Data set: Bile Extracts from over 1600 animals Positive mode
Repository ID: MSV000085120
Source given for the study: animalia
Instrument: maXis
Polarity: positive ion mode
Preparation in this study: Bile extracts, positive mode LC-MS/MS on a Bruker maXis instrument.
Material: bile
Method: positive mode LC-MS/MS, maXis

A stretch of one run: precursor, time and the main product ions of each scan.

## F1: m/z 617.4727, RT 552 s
209.1163 23
287.2003 8
303.1933 8
313.2155 13
323.2111 12
325.2194 11
329.2112 8
331.2176 14
332.2278 10
334.2427 7
335.2181 25
337.2215 17
338.2154 6
339.2271 7
349.2345 11
350.2605 8
351.2520 23
359.2156 10
360.2063 7
360.2640 7
361.1990 11
361.2346 19
363.1911 6
363.2523 22
375.2524 11
614.4799 21
615.4623 22
617.4753 100

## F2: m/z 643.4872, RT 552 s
209.1143 8
235.1292 8
329.2113 7
331.2171 6
349.2263 9
351.2500 9
353.2157 10
353.2674 7
357.1855 6
359.2119 16
360.2267 8
361.1956 8
361.2266 13
363.2069 13
363.2465 9
371.2252 6
373.2272 8
375.2452 15
385.2267 11
386.2369 7
387.2506 10
389.1837 6
389.2280 7
389.2620 7
390.2657 7
640.4775 13
641.4796 40
643.4804 100

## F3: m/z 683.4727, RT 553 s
221.1107 9
301.1728 10
337.2125 9
339.2264 53
353.1920 9
369.2050 10
371.2210 11
377.2680 16
379.2280 8
391.2402 9
397.2332 55
398.2400 23
399.2455 49
400.2574 13
401.2222 11
401.2535 11
403.2329 11
405.2514 9
415.2424 12
427.2792 26
428.2667 9
612.4601 8
619.4747 20
620.4824 8
651.4561 8
680.4855 21
681.5034 100
683.4802 90

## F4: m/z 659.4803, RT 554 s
277.1792 12
314.2068 11
315.2249 39
317.2401 14
321.2397 12
333.2231 9
339.2257 10
347.2160 13
349.2305 12
367.2235 9
373.2314 17
375.2480 37
376.2567 10
377.2071 50
377.2557 45
378.2168 10
379.2200 50
401.2308 11
403.2577 10
405.2513 13
569.4614 11
595.4738 19
596.4581 9
597.4719 12
656.4577 25
656.4954 28
657.5004 100
659.4784 86

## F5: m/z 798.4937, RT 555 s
148.0038 5
542.2484 95
543.2520 31
544.2513 12
675.4945 5
796.4769 6
798.4941 100

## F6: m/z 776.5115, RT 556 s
148.0051 75
319.2411 5
337.2481 9
359.2301 6
377.2449 10
395.2564 39
396.2568 11
413.2665 9
484.2481 74
485.2536 28
502.2579 72
503.2599 19
504.2654 6
520.2654 32
521.2739 10
538.2709 5
633.4854 28
634.4804 8
649.4827 5
651.4951 100
652.4990 50
653.4939 12
740.4855 5
758.4960 14
759.5166 7
773.5497 6
774.4924 5
776.5083 41

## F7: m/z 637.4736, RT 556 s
289.2113 24
290.2178 7
291.2287 100
292.2342 18
315.2190 7
317.2502 9
319.2601 33
320.2620 8
331.2255 5
335.2573 6
345.1994 5
349.2307 5
351.1896 6
353.2085 19
355.2204 19
378.2153 9
379.2314 10
381.2327 7
383.2249 5
385.2352 6
545.4456 5
571.4658 61
572.4658 22
634.4311 6
634.4663 9
634.5054 8
635.4672 88
637.4700 53

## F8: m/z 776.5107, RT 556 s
148.0054 64
337.2521 5
359.2367 9
377.2422 11
395.2552 34
396.2550 10
484.2475 59
485.2491 19
486.2512 6
502.2578 58
503.2598 17
504.2630 5
520.2706 23
521.2708 7
526.2562 4
633.4260 8
633.4818 19
634.4871 11
649.4891 4
651.3741 5
651.4933 100
652.5047 42
653.5047 9
758.4984 17
759.4973 6
774.5066 5
776.5142 39

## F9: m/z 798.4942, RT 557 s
542.2520 92
543.1878 5
543.2559 22
544.2534 10
798.4963 100

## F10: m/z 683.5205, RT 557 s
399.2503 9
427.2796 100
428.2835 22
429.2828 5
445.2899 16
681.4893 7
683.5216 68

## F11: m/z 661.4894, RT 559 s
209.1199 13
305.2075 10
315.2310 20
316.2381 12
317.2254 14
317.2488 16
319.2525 24
349.2303 20
369.2205 13
369.2749 39
370.2762 10
371.2116 10
375.2575 12
376.2480 15
377.2114 86
377.2612 35
378.2131 24
378.2755 31
379.1927 20
379.2292 19
381.2367 27
405.2613 11
571.4697 17
597.4611 15
597.4932 22
658.5176 31
659.4710 96
661.4865 100

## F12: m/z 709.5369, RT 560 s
427.2789 100
428.2827 24
445.2915 11
709.5334 57

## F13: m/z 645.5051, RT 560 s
329.2068 4
349.2334 8
351.1459 4
351.2465 100
352.2487 21
361.2370 13
363.2457 7
387.2491 5
611.4739 4
643.4842 31
645.5063 35

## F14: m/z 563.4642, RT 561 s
102.0693 8
109.1073 8
123.1201 8
147.1206 11
155.0887 8
161.1459 12
187.1427 11
199.0615 12
209.1479 8
264.2766 19
278.1773 12
279.2015 8
305.2030 90
306.2061 21
307.2200 56
308.2245 23
313.2167 8
333.2474 8
334.2461 10
337.1852 8
337.2141 15
454.3538 8
560.3688 9
560.4340 19
560.5270 8
561.3195 10
561.3732 10
561.4443 100

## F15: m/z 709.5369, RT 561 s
427.2803 100
428.2867 29
429.2938 5
445.2873 14
446.2926 4
707.4724 4
707.5219 4
709.5318 59

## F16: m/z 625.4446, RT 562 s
261.1874 13
262.1870 5
317.2141 9
318.2129 5
331.2254 4
331.9626 4
343.1845 11
349.2332 6
371.2177 100
372.2180 22
540.0095 10
558.0038 4
559.4645 4
622.0305 49
623.0355 15
623.4599 8

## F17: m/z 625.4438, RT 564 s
233.1529 9
261.1785 5
289.1774 12
317.2159 6
331.2230 8
331.9593 5
340.3515 6
343.1864 100
344.1890 18
345.1952 7
345.2354 6
347.1899 5
356.2322 5
371.2168 68
372.2172 13
375.2529 5
393.9654 6
415.9739 5
477.9933 7
540.0009 23
541.0157 5
559.4657 11
621.8394 5
621.9239 5
622.0303 93
623.0310 26
623.4460 12
623.4752 13

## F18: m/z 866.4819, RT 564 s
542.1765 6
542.2498 38
543.2505 6
544.2551 7
798.4918 100
799.4988 41
800.5046 18

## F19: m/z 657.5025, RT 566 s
195.0944 6
209.1125 21
249.1443 23
277.1744 11
315.2069 6
315.2270 6
317.2065 21
317.2523 7
331.2173 8
355.2245 7
361.2417 6
371.2233 11
372.2159 6
373.2308 24
374.2384 6
375.2480 100
376.2534 29
377.1967 14
377.2697 19
379.1522 6
379.2134 7
399.2444 17
571.4739 11
587.4624 11
588.4705 11
597.4896 7
655.4929 31
657.4974 80

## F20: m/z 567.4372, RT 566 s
109.1083 10
121.0977 8
135.0850 6
135.1190 10
149.1284 7
199.0578 6
236.2071 5
264.2654 17
273.1814 7
285.1344 6
287.1758 12
287.1990 13
289.1398 6
289.2112 100
290.1568 8
290.2143 18
291.2160 5
301.1597 9
301.2130 48
302.2103 8
313.2125 54
314.1874 6
314.2125 15
315.2256 16
317.2379 14
318.2473 7
565.4294 10
567.4429 21

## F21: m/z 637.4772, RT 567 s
289.2147 13
291.2096 8
315.2231 7
317.2422 70
318.2403 12
319.2579 100
320.2594 10
350.2404 9
353.1368 7
353.2065 58
354.2077 9
355.2260 22
357.2051 9
357.2431 13
358.2232 7
379.2263 22
381.2389 18
385.2331 8
571.4589 18
572.4783 9
573.4788 71
574.4910 25
575.4765 12
634.4647 8
634.5093 12
635.3978 14
635.4632 39
637.4778 80

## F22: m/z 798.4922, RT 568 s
542.2513 100
543.2527 25
544.2495 10
798.4908 94

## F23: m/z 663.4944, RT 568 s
199.1338 7
239.2390 6
305.2159 8
305.2447 12
313.2142 6
315.2271 20
317.2438 91
318.2519 29
319.1838 7
319.2556 72
320.2288 6
320.2651 18
333.2429 10
379.2179 37
380.2304 13
381.2256 13
383.2490 13
385.2256 8
405.2530 7
597.4564 10
599.3923 8
599.4982 76
600.5042 32
601.4932 8
660.5189 6
660.5496 7
661.4874 67
663.4968 100

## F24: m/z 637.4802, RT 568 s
289.2186 12
291.2193 14
293.2474 10
317.2429 96
318.2462 26
319.2016 10
319.2559 88
320.2630 20
331.2235 12
333.2311 10
353.2047 54
354.2119 19
355.2216 51
357.2348 27
379.2196 24
380.2276 14
381.2345 27
382.2017 9
383.2486 15
385.2466 10
571.4590 28
573.4817 77
574.4841 28
575.4869 13
634.4803 15
634.5199 14
635.4639 44
637.4762 100

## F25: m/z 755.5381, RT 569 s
126.0244 15
145.1014 5
148.0076 5
159.1189 4
183.1217 4
199.1481 12
201.1606 4
208.0669 11
209.1355 9
213.1677 11
227.1440 23
227.1750 9
228.1413 6
229.1578 5
293.2130 4
319.2402 29
337.2485 71
338.2520 12
352.1562 5
354.1509 5
462.1378 4
462.2620 100
463.2698 26
464.2657 10
465.2658 4
521.2771 4
753.5323 5
755.5369 43

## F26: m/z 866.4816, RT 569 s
542.2460 34
543.2527 12
798.4917 100
799.4988 40
800.5037 13

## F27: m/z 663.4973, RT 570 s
121.1049 7
305.2389 10
306.2391 6
315.2326 10
317.2450 62
318.2509 29
319.2592 61
320.2656 16
333.2250 7
343.2686 6
377.2238 6
379.2252 24
380.2281 11
381.2392 17
383.2506 12
385.2354 9
405.2626 8
407.2262 6
407.2704 10
571.4692 11
597.4755 9
598.4758 7
599.5029 54
600.4991 16
601.4963 8
660.5062 12
661.4805 55
663.4974 100

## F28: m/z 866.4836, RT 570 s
542.1639 4
542.2505 31
543.2566 12
798.3392 6
798.4966 100
799.4935 46
800.4830 18
801.4886 5

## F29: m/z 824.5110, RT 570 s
148.0096 4
524.2258 5
540.2464 4
542.2506 93
543.1762 4
543.2657 20
544.2512 6
821.6158 5
822.4901 11
824.5114 100

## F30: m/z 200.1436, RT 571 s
130.0708 4
143.0777 9
144.0599 4
144.0792 5
146.0566 3
157.0826 6
158.0605 4
167.0671 6
168.0823 4
170.0982 60
171.0808 6
171.1066 36
172.1063 11
173.1187 4
182.1261 4
183.1111 4
200.1456 100

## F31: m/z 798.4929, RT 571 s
148.0064 5
542.2517 100
543.2540 30
544.2499 10
677.5102 5
798.4919 97

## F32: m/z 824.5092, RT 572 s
542.1555 4
542.2494 80
543.2550 25
544.2571 12
822.5017 5
824.5136 100

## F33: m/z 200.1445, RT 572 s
100.1216 4
105.0431 3
144.0784 6
157.0904 9
168.0690 3
170.0978 52
171.1066 42
175.0616 3
200.1434 100

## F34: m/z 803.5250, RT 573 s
148.0054 77
359.2287 12
377.2401 10
395.2571 34
396.2552 16
484.2500 70
485.2386 22
502.2586 66
503.2609 26
520.2683 31
521.2731 16
526.2562 10
542.2504 32
543.2551 57
544.2530 38
545.2438 13
659.5052 27
660.5048 14
677.5115 100
678.5103 46
679.5043 13
784.5181 18
785.5178 9
799.5027 48
800.4969 52
801.4949 30
801.5779 14
803.5337 22

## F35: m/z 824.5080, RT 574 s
542.2499 94
543.2535 29
544.2487 9
824.5073 100

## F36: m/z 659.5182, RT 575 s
209.1126 6
277.1756 18
317.2394 6
319.2535 6
375.2527 7
377.2599 100
378.2242 6
378.2707 22
379.2250 5
405.2995 6
657.4998 11
659.5150 24

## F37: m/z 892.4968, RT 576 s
148.0119 4
542.2501 35
543.2446 8
822.5065 6
824.2984 7
824.5023 100
825.5172 51
826.5192 24
827.4541 4
827.5085 4

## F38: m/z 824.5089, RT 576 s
542.2510 82
543.2528 26
544.2539 8
824.5083 100

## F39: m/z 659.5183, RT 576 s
209.1165 25
237.1496 4
277.1764 11
319.2469 4
349.2349 4
375.2512 5
377.2639 100
378.2632 18
657.5008 6
659.5142 25

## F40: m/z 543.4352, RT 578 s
217.1922 4
277.2111 16
289.2100 100
290.2099 18
317.2375 7
543.4394 17

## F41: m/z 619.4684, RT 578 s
315.2308 7
317.2435 21
318.2508 6
325.2126 55
326.2140 10
327.2283 14
331.9550 6
334.2262 9
335.2555 28
336.2572 7
351.2252 7
353.2197 7
353.2439 8
363.2199 11
363.2492 9
365.2424 15
366.2251 6
393.9573 7
413.9728 9
415.9733 16
455.9832 16
475.9982 10
477.9894 19
540.0028 51
540.9987 6
557.9965 11
616.4885 16
617.5087 100

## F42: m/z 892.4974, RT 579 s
542.2527 29
543.2374 5
543.2642 7
544.2401 6
824.3943 8
824.5056 100
825.5121 33
826.5125 13
889.6402 5

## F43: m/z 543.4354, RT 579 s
277.2062 4
289.2119 100
290.1635 4
290.2162 24
543.4381 11

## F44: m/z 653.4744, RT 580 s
153.1275 6
261.1815 9
264.2666 6
345.2382 15
371.2132 8
377.2587 6
399.2462 100
400.2515 25
401.2520 4
651.4841 6

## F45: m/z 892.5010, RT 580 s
542.2494 32
543.2547 12
824.5095 100
825.5083 56
826.5004 22

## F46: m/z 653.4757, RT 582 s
107.0903 6
153.1245 5
203.1312 4
231.1622 8
235.1969 5
261.1822 13
264.2631 8
282.1245 7
283.1134 9
285.0879 5
285.1313 7
317.2130 12
345.2387 8
349.2296 7
359.2245 8
369.1743 5
369.1974 4
371.2184 100
372.2179 18
373.2062 10
373.2389 6
377.2602 7
399.2482 78
400.2535 26
401.2683 5
651.3911 6
651.4683 12
653.4731 24

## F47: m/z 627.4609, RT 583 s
153.1290 5
231.1584 5
261.1814 17
317.2062 15
371.2148 100
372.2221 31
373.2293 5
627.4614 8

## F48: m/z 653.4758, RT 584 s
261.1869 18
262.1942 4
285.1295 7
317.2067 10
349.2359 4
371.2158 100
372.2207 26
373.2319 5
399.2336 7
653.4719 12

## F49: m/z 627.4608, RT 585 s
261.1815 18
262.1905 5
317.2119 7
371.2182 100
372.2215 19
375.2497 5
627.4609 9

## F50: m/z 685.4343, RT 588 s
403.2834 1
615.4946 3
616.4968 2
683.5078 1
685.4329 100

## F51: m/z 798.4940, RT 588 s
148.0057 22
395.2512 8
484.2505 24
502.2537 21
520.2723 13
542.2502 100
543.2513 25
544.2524 8
659.4521 5
659.5063 9
677.5106 35
678.5159 5
784.5026 6
798.4944 94
